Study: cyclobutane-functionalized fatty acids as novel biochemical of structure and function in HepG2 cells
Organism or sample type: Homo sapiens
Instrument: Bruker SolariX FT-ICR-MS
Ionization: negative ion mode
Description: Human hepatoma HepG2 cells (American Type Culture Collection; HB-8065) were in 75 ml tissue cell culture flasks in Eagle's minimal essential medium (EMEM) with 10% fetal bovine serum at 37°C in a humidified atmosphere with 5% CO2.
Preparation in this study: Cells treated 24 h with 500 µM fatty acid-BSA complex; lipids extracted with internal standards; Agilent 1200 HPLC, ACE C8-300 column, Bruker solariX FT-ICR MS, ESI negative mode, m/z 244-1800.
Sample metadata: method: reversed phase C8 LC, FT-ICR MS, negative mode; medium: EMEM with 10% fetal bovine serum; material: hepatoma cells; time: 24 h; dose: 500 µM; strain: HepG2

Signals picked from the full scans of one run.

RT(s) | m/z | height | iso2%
1568 | 760.531 | 1.3e5 | -
1568 | 566.513 | 1.0e5 | -
1568 | 748.512 | 7.8e4 | -
1568 | 529.939 | 6.7e4 | -
1569 | 1046.794 | 1.1e5 | -
1570 | 1052.655 | 1.3e5 | -
1570 | 383.766 | 1.2e5 | -
1571 | 1050.695 | 1.8e5 | -
1571 | 992.656 | 1.3e5 | -
1571 | 383.292 | 6.9e4 | -
1571 | 191.640 | 6.3e4 | -
1572 | 1058.743 | 1.8e5 | -
1572 | 792.559 | 1.4e5 | -
1573 | 1471.045 | 1.4e5 | -
1573 | 1059.860 | 1.4e5 | -
1573 | 528.930 | 1.2e5 | -
1573 | 511.400 | 1.2e5 | -
1573 | 975.719 | 1.2e5 | -
1573 | 153.516 | 9.0e4 | -
1573 | 264.195 | 7.9e4 | -
1574 | 1051.698 | 1.4e5 | -
1574 | 528.904 | 7.4e4 | -
1575 | 836.525 | 7.9e4 | -
1575 | 384.281 | 6.7e4 | -
1576 | 1279.774 | 1.7e5 | -
1576 | 766.464 | 1.6e5 | -
1576 | 1057.863 | 1.4e5 | -
1576 | 297.278 | 9.4e4 | -
1576 | 775.528 | 7.7e4 | -
1576 | 819.552 | 1.3e5 | -
1576 | 653.523 | 1.0e5 | -
1576 | 1074.779 | 9.9e4 | -
1576 | 969.686 | 9.3e4 | -
1577 | 1525.030 | 1.6e5 | -
1577 | 878.567 | 1.5e5 | -
1577 | 858.654 | 1.1e5 | -
1577 | 856.628 | 1.0e5 | -
1578 | 786.510 | 1.2e5 | -
1579 | 353.971 | 7.3e4 | -
1580 | 906.685 | 1.5e5 | -
1580 | 1756.248 | 1.2e5 | -
1583 | 1064.832 | 1.3e5 | -
1583 | 976.664 | 1.2e5 | -
1583 | 756.527 | 9.9e4 | -
1584 | 1059.737 | 1.4e5 | -
1584 | 259.192 | 8.2e4 | -
1584 | 792.562 | 6.9e4 | -
1585 | 1059.861 | 1.5e5 | -
1585 | 874.593 | 1.4e5 | -
1585 | 790.532 | 1.3e5 | -
1585 | 1450.008 | 1.5e5 | -
1586 | 777.510 | 1.1e5 | -
1587 | 1168.711 | 1.5e5 | -
1587 | 344.257 | 1.3e5 | -
1587 | 1033.721 | 1.3e5 | -
1587 | 1760.284 | 1.0e5 | -
1587 | 742.436 | 9.7e4 | -
1588 | 1730.146 | 1.8e5 | -
1588 | 1631.199 | 1.5e5 | -
1588 | 1030.766 | 1.4e5 | -
1588 | 1533.019 | 1.3e5 | -
1589 | 742.455 | 1.6e5 | -
1589 | 1446.037 | 1.6e5 | -
1589 | 958.714 | 1.6e5 | -
1589 | 960.669 | 1.4e5 | -
1589 | 143.312 | 9.9e4 | -
1590 | 784.491 | 1.8e5 | -
1590 | 724.512 | 1.6e5 | -
1590 | 746.533 | 1.5e5 | -
1590 | 1036.755 | 1.1e5 | -
1590 | 486.724 | 9.2e4 | -
1591 | 335.584 | 8.1e4 | -
1592 | 358.257 | 1.3e5 | -
1592 | 969.686 | 1.1e5 | -
1592 | 148.716 | 9.1e4 | -
1592 | 185.640 | 6.9e4 | -
1593 | 1445.035 | 1.6e5 | -
1593 | 1502.033 | 1.4e5 | -
1593 | 1568.120 | 1.2e5 | -
1593 | 1542.119 | 1.0e5 | -
1594 | 790.532 | 1.7e5 | -
1594 | 1035.752 | 1.6e5 | -
1594 | 1532.018 | 1.5e5 | -
1594 | 1477.032 | 1.2e5 | -
1594 | 742.601 | 1.1e5 | -
1594 | 857.651 | 1.7e5 | -
1595 | 1686.238 | 1.6e5 | -
1595 | 247.524 | 1.3e5 | -
1596 | 1658.218 | 1.8e5 | -
1596 | 320.940 | 1.1e5 | -
1597 | 988.728 | 1.5e5 | -
1597 | 1683.225 | 1.3e5 | -
1598 | 786.546 | 8.3e4 | -
1599 | 1035.706 | 1.2e5 | -
1599 | 836.520 | 1.0e5 | -
1600 | 1000.737 | 1.1e5 | -
1601 | 1002.731 | 1.1e5 | -
1601 | 777.547 | 1.1e5 | -
1602 | 1685.234 | 1.8e5 | -
1602 | 320.605 | 1.7e5 | -
